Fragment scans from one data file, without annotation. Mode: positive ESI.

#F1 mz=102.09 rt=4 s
50.18 3
51.64 3
58.07 3
59.33 3
61.01 100
61.42 3
61.58 3
65.58 4
70.01 18
73.05 3
73.63 3
80.52 8
81.52 31
84.04 3
84.08 13
84.67 4
84.86 3
85.96 4
86.18 4
86.18 4
86.18 3
86.20 5
90.53 3
95.00 4
102.09 4
102.13 11

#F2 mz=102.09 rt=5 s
50.32 3
53.21 3
57.43 4
61.01 100
70.01 17
72.33 3
75.01 4
78.61 3
79.08 3
80.52 6
80.52 4
81.52 38
84.08 11
86.15 3
86.18 8
86.20 6
86.23 3
90.53 4
92.82 3
96.02 2
97.77 3

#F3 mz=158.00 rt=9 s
51.45 3
56.17 3
57.92 2
58.17 2
70.02 3
72.99 4
73.50 3
79.00 9
81.52 2
83.49 3
86.20 3
86.20 7
86.22 3
86.23 4
90.86 3
100.71 3
105.79 3
106.99 28
116.98 100
118.07 3
119.55 3
119.64 3
125.97 3
150.53 3
158.00 93

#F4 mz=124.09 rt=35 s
52.37 5
61.08 5
67.33 8
68.15 5
70.91 6
72.63 6
73.08 5
73.11 5
80.52 7
80.52 15
81.49 6
83.06 67
86.18 8
86.20 15
86.21 5
86.21 5
86.22 16
90.54 6
93.82 5
97.08 62
107.06 36
124.04 6
124.09 100

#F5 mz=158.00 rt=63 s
71.28 3
72.99 5
75.81 4
79.00 10
86.20 5
86.23 5
95.09 4
95.41 3
96.67 3
101.82 4
104.27 3
106.99 23
108.34 3
108.70 3
109.18 3
109.38 5
116.98 100
117.02 6
124.66 3
135.83 3
137.53 46
140.06 3
146.54 8
153.67 3
158.00 89
158.05 5
158.15 6

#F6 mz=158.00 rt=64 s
52.55 3
56.36 3
69.15 3
72.99 4
76.25 4
78.39 4
79.00 8
80.52 7
86.20 7
86.22 5
92.82 4
106.99 31
107.25 3
109.38 5
116.98 100
117.02 9
128.28 3
137.53 41
146.38 3
146.54 11
149.44 4
158.05 4

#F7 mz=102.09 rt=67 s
50.30 3
52.20 3
54.10 2
61.01 100
62.49 2
62.96 3
70.01 15
78.47 3
80.52 8
81.52 39
84.08 11
86.16 3
86.18 4
86.18 4
86.20 4
86.22 3
90.33 2
90.53 4
95.81 4
100.16 3

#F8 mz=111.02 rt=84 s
50.45 6
56.52 5
60.40 6
60.91 5
61.00 6
66.00 6
66.57 4
72.71 5
76.68 5
78.32 6
80.52 16
84.00 21
86.18 7
86.21 8
86.23 9
89.51 8
90.01 9
90.51 100
98.00 26
99.17 5
99.51 17
111.09 16
111.37 5

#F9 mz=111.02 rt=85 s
50.77 7
53.05 5
55.21 4
58.09 4
59.91 4
61.92 5
63.73 4
67.82 7
79.00 7
80.52 9
84.00 20
86.16 6
86.18 9
86.42 5
90.01 12
90.51 100
92.22 4
98.00 20
99.51 15
104.30 6
106.84 5
111.01 5
111.07 5

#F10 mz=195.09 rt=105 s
50.71 2
51.33 2
63.02 2
80.52 5
86.18 2
86.20 4
86.21 2
89.53 2
89.54 2
90.74 2
99.43 2
106.46 2
130.96 2
135.58 2
136.41 2
138.07 100
146.10 2
147.01 2
147.39 2
169.88 12
186.59 2
189.04 2
189.06 4
189.12 22
189.15 13
189.21 3
189.23 3
192.90 2
195.09 19

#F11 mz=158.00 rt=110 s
60.52 2
70.00 2
77.06 2
78.77 2
79.00 10
80.52 6
80.52 3
86.20 4
86.23 3
88.61 3
103.47 2
106.99 30
107.85 2
111.12 3
115.40 2
116.98 100
125.02 3
137.30 3
154.55 3
158.00 98
158.15 4

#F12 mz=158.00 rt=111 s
68.80 3
71.10 4
72.15 3
73.15 3
73.53 3
73.88 3
74.00 3
78.90 3
79.00 15
80.52 5
85.41 3
86.19 5
86.23 4
86.47 3
86.57 4
88.04 3
90.48 4
93.77 4
96.73 3
98.08 3
102.06 4
102.49 3
106.99 28
107.21 4
116.98 100
129.12 3
134.17 3
137.53 4
140.91 3

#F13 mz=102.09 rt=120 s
50.05 3
54.73 3
55.20 3
56.55 3
57.84 3
57.90 3
58.87 3
61.01 100
66.79 3
66.92 3
66.94 3
67.85 4
70.01 15
74.88 3
75.01 5
76.15 3
76.84 3
79.29 4
80.52 6
80.99 3
81.52 35
83.69 3
84.08 11
86.22 3
86.23 5
94.55 3
102.09 4
102.13 10

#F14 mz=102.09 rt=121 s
51.30 3
52.07 3
54.45 3
61.01 100
65.67 3
67.38 3
70.01 12
73.14 3
76.94 3
77.80 3
80.23 3
80.32 3
80.52 6
81.52 34
83.71 3
84.08 12
86.20 4
86.21 4
86.22 3
89.92 3
90.52 5
91.61 3

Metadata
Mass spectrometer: LTQ Orbitrap Discovery (Thermo Scientific)
Run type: standard
Data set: MetaboLights MTBLS20 - GNPS Annotation of the human adult urinary metabolome and metabolite identification using ultra high performance liquid chromatography coupled to a LTQ-Orbitrap mass spectrometer
